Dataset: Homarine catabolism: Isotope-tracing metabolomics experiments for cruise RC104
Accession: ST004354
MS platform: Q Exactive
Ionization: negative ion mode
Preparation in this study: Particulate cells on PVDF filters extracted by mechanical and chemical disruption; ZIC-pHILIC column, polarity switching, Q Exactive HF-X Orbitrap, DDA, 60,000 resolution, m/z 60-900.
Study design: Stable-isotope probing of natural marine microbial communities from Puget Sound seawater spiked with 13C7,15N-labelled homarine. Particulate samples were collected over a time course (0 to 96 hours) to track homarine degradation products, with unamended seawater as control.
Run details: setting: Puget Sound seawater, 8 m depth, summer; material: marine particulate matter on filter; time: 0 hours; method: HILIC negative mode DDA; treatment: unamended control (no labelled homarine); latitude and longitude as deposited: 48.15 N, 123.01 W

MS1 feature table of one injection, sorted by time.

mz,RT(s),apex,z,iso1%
123.066,1401,2.3e4,-,-
147.019,1401,2.0e4,-,-
197.067,1401,1.8e4,-,-
157.086,1401,1.2e4,-,-
160.070,1402,2.2e4,-,-
171.138,1402,2.1e4,-,-
61.036,1404,5.9e4,-,-
152.982,1404,5.3e4,-,-
208.072,1404,2.4e4,-,-
179.093,1404,2.3e4,-,-
111.038,1404,2.0e4,-,-
150.049,1404,1.6e4,-,-
169.051,1405,3.7e4,-,-
241.084,1405,2.8e4,-,-
196.062,1405,2.7e4,-,-
152.034,1405,2.3e4,-,-
158.054,1405,2.0e4,-,-
93.017,1405,1.9e4,-,-
64.005,1405,1.8e4,-,-
92.974,1405,1.7e4,-,-
139.033,1405,1.7e4,-,-
129.045,1405,1.3e4,-,-
117.029,1406,2.3e4,-,-
200.093,1407,2.7e4,-,-
168.960,1407,2.3e4,-,-
248.965,1407,2.1e4,-,-
143.070,1407,1.7e4,-,-
157.010,1407,1.7e4,-,-
201.041,1407,1.6e4,-,-
134.960,1408,4.0e4,-,-
262.094,1408,2.3e4,-,-
113.023,1408,2.2e4,-,-
183.067,1408,2.1e4,-,-
271.095,1408,1.7e4,-,-
121.014,1408,1.5e4,-,-
76.997,1409,2.1e4,-,-
170.046,1409,2.0e4,-,-
222.929,1410,4.7e4,-,-
134.985,1410,1.3e4,-,-
146.054,1413,5.4e4,-,-
